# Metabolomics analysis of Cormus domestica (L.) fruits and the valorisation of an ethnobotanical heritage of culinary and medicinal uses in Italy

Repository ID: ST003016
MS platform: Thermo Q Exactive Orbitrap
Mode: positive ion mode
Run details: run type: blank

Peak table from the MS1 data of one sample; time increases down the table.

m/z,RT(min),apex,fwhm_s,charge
149.9971,12.83,3.8e5,5,-
227.9692,12.83,3.4e5,3,-
139.0363,12.83,3.2e5,3,-
167.0673,12.83,3.9e5,3,-
228.2317,12.83,3.5e5,4,-
223.0486,12.83,3.1e5,2,-
107.9666,12.83,2.9e5,3,-
141.0883,12.84,1.2e6,94,-
155.0675,12.84,4.3e5,15,-
104.1068,12.84,3.8e5,16,-
168.9190,12.84,3.3e5,7,-
311.1824,12.84,3.0e5,2,-
349.2344,12.84,3.2e5,3,-
139.0727,12.85,9.0e5,46,-
302.2450,12.85,5.1e5,7,-
381.2969,12.85,3.0e5,2,-
158.0865,12.85,3.3e5,6,-
149.0189,12.86,8.1e5,6,-
606.4720,12.86,3.1e5,2,-
262.9922,12.86,2.8e5,5,-
156.9538,12.87,6.8e5,52,-
149.9716,12.87,3.2e5,3,-
187.1326,12.87,2.8e5,3,-
173.0224,12.88,3.3e5,2,-
197.1143,12.88,6.9e5,100,-
419.3147,12.88,5.0e5,26,-
283.1514,12.88,3.5e5,5,-
137.0571,12.88,3.0e5,5,-
187.0076,12.88,2.9e5,3,-
335.1249,12.89,5.8e5,63,-
372.8813,12.89,4.0e5,9,-
136.9693,12.89,3.8e5,7,-
622.8413,12.89,3.7e5,10,-
282.0475,12.89,3.3e5,2,-
134.9803,12.89,3.0e5,2,-
333.0483,12.89,3.0e5,6,-
584.8371,12.89,2.8e5,2,-
196.0136,12.90,3.9e5,2,-
123.0500,12.90,3.6e5,15,-
250.9918,12.90,3.5e5,3,-
121.9825,12.90,3.2e5,3,-
162.9914,12.90,1.4e6,8,-
135.9924,12.90,3.3e5,3,-
338.1662,12.90,3.0e5,3,-
149.0229,12.91,2.0e6,5,-
160.0453,12.91,9.4e5,15,-
74.0972,12.91,3.7e5,3,-
304.8563,12.91,3.5e5,3,-
217.1042,12.91,2.0e6,158,-
304.8941,12.91,8.3e5,115,-
236.9065,12.91,7.2e5,122,-
204.1415,12.91,4.1e5,2,-
360.3619,12.91,4.1e5,6,-
72.0806,12.91,3.9e5,7,-
155.1066,12.91,3.6e5,3,-
90.0912,12.91,3.5e5,8,-
101.0031,12.91,3.5e5,6,-
206.9871,12.91,3.4e5,5,-
178.9833,12.91,3.2e5,3,-
211.1438,12.91,3.2e5,7,-
117.1466,12.91,3.0e5,4,-
149.0180,12.92,9.0e5,5,-
450.8593,12.92,6.5e5,31,-
138.0548,12.92,3.5e5,4,-
307.2240,12.92,3.4e5,2,-
228.2318,12.92,5.0e5,3,-
379.2813,12.92,4.9e5,58,-
284.2945,12.92,4.3e5,2,-
255.1488,12.92,4.1e5,2,-
172.1330,12.92,3.9e5,1,-
100.0755,12.92,3.9e5,4,-
123.0915,12.92,3.5e5,6,-
230.9659,12.92,3.3e5,5,-
109.1010,12.93,4.1e5,15,-
144.1380,12.93,4.1e5,4,-
413.3226,12.93,3.9e5,14,-
372.3185,12.93,3.7e5,5,-
158.0962,12.93,3.5e5,3,-
142.0836,12.93,3.0e5,5,-
305.2450,12.93,4.3e5,6,-
172.0364,12.93,4.3e5,3,-
442.3002,12.93,4.1e5,18,-
575.4116,12.93,3.4e5,3,-
494.5652,12.93,3.1e5,3,-
129.0300,12.94,2.1e6,94,-
127.1227,12.94,6.9e5,100,-
173.0351,12.94,4.9e5,32,-
165.0882,12.94,4.2e5,35,-
135.0384,12.94,1.2e6,77,-
167.0676,12.94,4.6e5,9,-
179.1036,12.94,3.6e5,5,-
382.8721,12.95,6.6e5,39,-
385.2918,12.95,4.8e5,7,-
158.0865,12.95,3.2e5,3,-
302.2451,12.95,5.0e5,8,-
162.0298,12.95,3.7e5,13,-
128.0680,12.95,3.2e5,6,-
173.0208,12.96,4.7e5,55,-
155.1539,12.96,3.6e5,1,-
172.1330,12.96,3.5e5,3,-
200.1334,12.97,1.0e6,63,-
155.1038,12.97,6.7e5,35,-
147.0500,12.97,6.1e5,42,-
452.8581,12.97,4.8e5,12,-
225.1457,12.97,3.9e5,3,-
448.8623,12.97,1.1e6,60,-
133.0302,12.97,6.1e5,36,-
87.0828,12.97,3.9e5,1,-
369.2970,12.98,2.9e5,2,-
418.8792,12.98,1.1e6,16,-
143.0355,12.98,8.8e5,64,-
252.9603,12.98,5.7e5,19,-
554.8541,12.98,5.4e5,71,-
149.0061,12.99,1.5e6,12,-
516.8494,12.99,5.0e5,57,-
210.9054,12.99,4.0e5,4,-
349.2345,12.99,4.0e5,4,-
287.1324,12.99,3.8e5,7,-
379.2448,12.99,3.7e5,2,-
304.8563,12.99,3.4e5,3,-
486.8664,12.99,8.6e5,4,-
227.9692,12.99,3.8e5,7,-
350.8919,13.00,1.8e6,10,-
380.8751,13.00,1.0e6,61,-
170.9573,13.00,7.2e5,93,-
139.0632,13.00,5.0e5,60,-
121.0526,13.00,3.1e5,4,-
444.8423,13.01,5.7e5,5,-
510.8328,13.01,4.8e5,5,-
585.3544,13.01,3.6e5,3,-
250.9919,13.01,3.5e5,3,-
100.9580,13.01,1.0e6,2,-
282.9046,13.02,2.0e6,9,-
107.0370,13.02,6.2e5,62,-
345.9825,13.02,5.8e5,79,-
76.0473,13.02,5.5e5,156,-
310.8668,13.02,1.1e6,8,-
264.9541,13.02,6.9e5,4,-
120.0195,13.02,4.6e5,20,-
248.8963,13.03,1.3e6,13,-
131.0013,13.03,1.2e6,13,-
113.0959,13.03,1.1e6,30,-
314.9308,13.03,5.8e5,9,-
249.1840,13.03,5.2e5,61,-
230.9660,13.03,4.8e5,5,-
278.9697,13.03,2.5e6,5,-
119.0551,13.03,2.0e6,76,-
100.9581,13.03,1.7e6,2,-
214.9171,13.03,1.6e6,4,-
374.8583,13.03,1.4e6,6,-
376.8550,13.03,8.9e5,7,-
249.0254,13.03,8.2e5,5,-
124.9757,13.03,7.0e5,10,-
378.8537,13.03,6.9e5,6,-
591.4948,13.03,6.4e5,3,-
130.9829,13.03,5.0e5,2,-
87.0821,13.03,4.7e5,3,-
338.3413,13.03,4.6e5,6,-
246.8976,13.04,2.1e6,19,-
191.0224,13.04,1.9e6,13,-
203.0587,13.04,1.8e6,11,-
308.8681,13.04,1.7e6,7,-
153.0427,13.04,1.5e6,52,-
235.0848,13.04,1.4e6,9,-
151.0813,13.04,1.1e6,65,-
400.8679,13.04,6.8e5,3,-
126.9893,13.04,6.5e5,5,-
138.9892,13.04,9.6e5,10,-
178.9835,13.04,6.4e5,6,-
106.0403,13.04,6.1e5,60,-
294.9420,13.04,5.9e5,3,-
190.0382,13.05,1.4e6,8,-
338.8980,13.05,8.6e5,8,-
186.0071,13.05,6.7e5,4,-
112.0068,13.05,5.2e5,6,-
164.9286,13.05,5.2e5,2,-
305.9346,13.05,1.4e6,8,-
195.0173,13.05,1.3e6,9,-
167.9825,13.05,9.8e5,13,-
141.1384,13.05,9.8e5,117,-
130.1224,13.05,8.0e5,6,-
193.0833,13.05,4.7e5,3,-
163.0274,13.06,1.6e6,10,-
292.9075,13.06,1.2e6,5,-
194.9795,13.06,1.1e6,11,-
209.0329,13.06,1.1e6,11,-
140.9613,13.06,8.4e5,14,-
150.0082,13.06,7.3e5,8,-
388.8406,13.06,6.9e5,3,-
171.9498,13.06,6.0e5,3,-
283.9062,13.06,5.8e5,2,-
208.9395,13.06,2.1e6,9,-
178.9832,13.06,8.4e5,2,-
170.0960,13.06,7.5e5,28,-
140.9574,13.06,7.0e5,4,-
191.9824,13.06,6.4e5,3,-
240.8804,13.07,2.4e6,7,-
428.8293,13.07,2.2e6,5,-
242.8794,13.07,1.8e6,6,-
164.0011,13.07,1.6e6,10,-
290.9175,13.07,1.5e6,6,-
286.9586,13.07,1.5e6,8,-
279.9103,13.07,1.5e6,5,-
194.9750,13.07,1.3e6,10,-
292.9159,13.07,1.0e6,6,-
462.7918,13.07,1.0e6,7,-
157.0017,13.07,9.3e5,10,-
430.8261,13.07,8.7e5,7,-
350.8813,13.07,7.5e5,5,-
254.9323,13.07,7.2e5,6,-
437.3447,13.07,6.9e5,3,-
851.7074,13.07,6.7e5,14,-
340.8943,13.07,5.9e5,4,-
426.8309,13.07,1.9e6,5,-
178.9103,13.07,1.8e6,8,-
118.9899,13.07,1.8e6,11,-
424.8340,13.07,1.7e6,6,-
199.9893,13.07,1.4e6,8,-
394.8080,13.07,1.4e6,4,-
210.0066,13.07,1.3e6,11,-
106.9635,13.07,1.3e6,11,-
338.2317,13.07,1.3e6,8,-
617.5108,13.07,1.3e6,3,-
288.9556,13.07,1.3e6,9,-
404.7921,13.07,1.1e6,5,-
210.9363,13.07,1.1e6,10,-
402.7951,13.07,1.0e6,4,-
464.3727,13.07,1.0e6,8,-
311.9364,13.07,9.5e5,4,-
313.9563,13.07,8.9e5,66,-
334.8326,13.07,8.4e5,5,-
138.9514,13.07,7.4e5,3,-
149.9717,13.07,6.3e5,5,-
256.9294,13.07,6.0e5,2,-
188.9782,13.07,5.8e5,4,-
190.9892,13.08,2.3e6,6,-
116.9717,13.08,2.0e6,11,-
150.9560,13.08,1.4e6,7,-
318.8556,13.08,1.4e6,5,-
117.9819,13.08,1.3e6,19,-
180.9090,13.08,1.1e6,9,-
112.9749,13.08,1.0e6,8,-
294.9042,13.08,1.0e6,14,-
192.9860,13.08,9.0e5,8,-
169.9800,13.08,8.6e5,13,-
316.8736,13.08,8.2e5,8,-
317.9116,13.08,8.0e5,7,-
258.8912,13.08,7.6e5,6,-
186.9576,13.08,7.0e5,3,-
186.9940,13.09,2.5e6,6,-
392.8103,13.09,1.9e6,4,-
116.9901,13.09,1.9e6,8,-
95.9543,13.09,1.6e6,6,-
256.8943,13.09,1.6e6,6,-
169.9601,13.09,1.5e6,8,-
318.8708,13.09,1.4e6,9,-
297.8743,13.09,1.4e6,5,-
161.9856,13.09,1.2e6,11,-
303.8767,13.09,1.1e6,6,-
212.9352,13.09,9.4e5,8,-
223.0485,13.09,8.8e5,6,-
149.0199,13.09,8.6e5,6,-
330.8374,13.09,7.5e5,5,-
187.9748,13.09,7.3e5,8,-
309.8695,13.09,7.0e5,5,-
384.8455,13.09,6.9e5,5,-
290.9541,13.09,6.5e5,6,-
319.9089,13.09,6.5e5,2,-
115.9922,13.09,6.2e5,3,-
195.9910,13.09,5.4e5,6,-
149.0183,13.09,2.2e6,8,-
170.9440,13.09,2.1e6,8,-
364.8605,13.09,1.8e6,5,-
109.9585,13.09,1.7e6,9,-
390.8129,13.09,1.7e6,5,-
460.7953,13.09,1.1e6,8,-
112.9215,13.09,1.1e6,10,-
388.8157,13.09,1.0e6,5,-
266.8448,13.09,9.9e5,5,-
464.7902,13.09,9.2e5,6,-
451.3603,13.09,8.7e5,9,-
386.8425,13.09,7.4e5,5,-
146.9483,13.10,2.0e6,6,-
110.9781,13.10,1.9e6,8,-
406.7900,13.10,1.7e6,5,-
362.8638,13.10,1.4e6,5,-
305.8736,13.10,1.4e6,5,-
408.7873,13.10,1.0e6,6,-
192.9755,13.10,1.0e6,5,-
281.9072,13.10,8.0e5,7,-
314.9202,13.10,7.8e5,4,-
97.9514,13.10,7.0e5,7,-
301.8704,13.10,5.4e5,3,-
155.0007,13.10,2.3e6,10,-
193.9953,13.10,1.4e6,10,-
171.9585,13.10,1.0e6,9,-
280.1621,13.10,9.4e5,13,-
99.9688,13.10,8.7e5,10,-
368.8562,13.10,8.2e5,2,-
147.9516,13.10,8.0e5,9,-
316.9188,13.10,7.8e5,2,-
201.9861,13.10,6.9e5,5,-
249.1843,13.10,6.9e5,7,-
315.8856,13.10,6.2e5,3,-
99.9502,13.10,5.6e5,2,-
436.3415,13.11,2.2e6,9,-
327.9070,13.11,2.0e6,8,-
161.9692,13.11,1.9e6,11,-
110.9227,13.11,1.9e6,8,-
366.8586,13.11,1.7e6,6,-
178.9782,13.11,1.4e6,6,-
264.8466,13.11,1.2e6,6,-
316.8586,13.11,1.2e6,5,-
302.8675,13.11,1.1e6,5,-
307.8721,13.11,1.1e6,5,-
318.8798,13.11,1.1e6,5,-
262.8496,13.11,9.9e5,6,-
352.8797,13.11,9.1e5,5,-
163.9648,13.11,7.7e5,12,-
115.0752,13.11,7.1e5,4,-
125.9526,13.11,7.1e5,5,-
343.8943,13.11,5.6e5,2,-
107.9596,13.11,2.5e6,8,-
98.9611,13.11,1.6e6,10,-
341.8953,13.11,1.6e6,6,-
416.3728,13.11,1.5e6,8,-
324.2165,13.11,1.3e6,8,-
320.8538,13.11,1.1e6,5,-
118.9671,13.11,9.1e5,11,-
388.3413,13.11,7.5e5,2,-
114.9738,13.11,6.6e5,6,-
190.9790,13.12,2.5e6,8,-
89.9607,13.12,2.2e6,10,-
259.0660,13.12,1.8e6,15,-
188.9908,13.12,1.7e6,7,-
129.9593,13.12,1.5e6,9,-
143.9525,13.12,1.5e6,8,-
116.9479,13.12,1.2e6,13,-
154.9678,13.12,1.1e6,7,-
99.9604,13.12,1.0e6,8,-
180.9998,13.12,9.1e5,12,-
820.7372,13.12,8.1e5,4,-
126.9718,13.12,6.9e5,11,-
200.1335,13.12,6.3e5,3,-
88.9528,13.12,1.4e6,12,-
140.9955,13.12,1.2e6,9,-
134.9803,13.12,1.0e6,9,-
336.9304,13.12,1.0e6,11,-
813.6927,13.12,9.9e5,14,-
842.6699,13.12,9.6e5,8,-
91.9562,13.12,9.2e5,11,-
118.9823,13.12,8.8e5,7,-
265.1792,13.12,7.0e5,7,-
186.9903,13.12,6.0e5,3,-
139.9877,13.13,1.3e6,11,-
203.9711,13.13,9.2e5,9,-
382.8187,13.13,9.0e5,6,-
125.9800,13.13,8.7e5,11,-
380.8218,13.13,8.2e5,5,-
144.9537,13.13,7.6e5,8,-
208.0027,13.13,7.1e5,6,-
320.8687,13.13,1.2e6,8,-
659.4994,13.13,8.6e5,4,-
211.0936,13.13,8.2e5,8,-
124.9722,13.14,2.6e6,11,-
184.9951,13.14,1.7e6,11,-
131.9951,13.14,1.5e6,9,-
133.9724,13.14,1.2e6,11,-
123.9749,13.14,8.7e5,11,-
125.0959,13.14,6.0e5,3,-
141.0022,13.14,2.4e6,50,-
174.9877,13.14,2.2e6,2,-
206.9871,13.14,1.2e6,15,-
409.2707,13.14,1.1e6,12,-
169.9835,13.14,6.6e5,4,-
429.2396,13.15,1.9e6,8,-
152.9690,13.15,1.6e6,11,-
644.5298,13.15,1.4e6,3,-
113.9765,13.15,1.1e6,11,-
130.9793,13.15,1.1e6,12,-
127.9556,13.15,9.2e5,10,-
173.9611,13.15,8.7e5,26,-
384.8169,13.15,7.7e5,7,-
173.0362,13.15,6.8e5,4,-
115.9922,13.15,6.8e5,10,-
245.1144,13.15,5.6e5,2,-
841.6668,13.15,1.6e6,9,-
182.9019,13.15,9.5e5,12,-
254.8558,13.15,9.3e5,6,-
205.0857,13.15,8.2e5,11,-
585.3542,13.15,7.1e5,9,-
332.0033,13.15,6.9e5,2,-
327.1773,13.15,5.8e5,6,-
317.1145,13.16,1.1e6,9,-
154.0733,13.16,7.2e5,5,-
425.2138,13.16,6.0e5,3,-
72.9369,13.16,6.0e5,41,-
90.9484,13.16,5.0e5,1,-
295.8825,13.16,1.2e6,7,-
87.9602,13.16,9.4e5,14,-
